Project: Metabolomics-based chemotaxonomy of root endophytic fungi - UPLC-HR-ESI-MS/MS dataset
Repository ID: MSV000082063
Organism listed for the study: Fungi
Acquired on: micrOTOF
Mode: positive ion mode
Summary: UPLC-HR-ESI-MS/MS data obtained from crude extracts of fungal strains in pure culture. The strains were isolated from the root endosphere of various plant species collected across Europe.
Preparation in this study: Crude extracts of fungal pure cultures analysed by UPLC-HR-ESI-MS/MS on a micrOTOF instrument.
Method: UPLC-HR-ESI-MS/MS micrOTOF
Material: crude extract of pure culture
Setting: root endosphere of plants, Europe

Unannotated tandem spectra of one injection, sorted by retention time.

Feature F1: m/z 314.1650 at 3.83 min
95.053:19 95.059:31 95.065:30 95.071:42 95.077:70 95.084:86 95.090:75 95.096:43 95.102:19 97.026:31 97.032:36 97.038:19 107.076:71 114.081:56 137.036:40 139.043:56 150.036:47 152.089:54 167.023:100 181.122:49 300.737:39

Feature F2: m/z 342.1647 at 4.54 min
95.084:85 95.090:80 97.101:47 97.107:49 99.038:50 99.044:68 99.050:49 99.088:48 106.047:53 106.053:51 109.097:50 109.103:100 109.110:91 110.061:51 110.067:62 113.093:56 113.099:53 126.025:44 126.047:51 145.106:44 151.057:52 151.065:44 151.073:49 151.080:57 152.113:45 152.120:53 154.046:52 154.053:59 154.061:55 154.069:47 184.040:50 184.048:47 191.067:50 191.076:58 225.110:46 225.119:49

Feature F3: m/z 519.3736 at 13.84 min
97.101:25 97.107:71 97.113:91 97.120:64 97.126:27 99.107:31 99.114:67 99.120:59 99.126:28 102.121:89 109.103:76 110.147:89 129.052:100 151.151:88 183.119:60 226.045:33 284.808:51 515.321:35 517.038:24 517.385:45
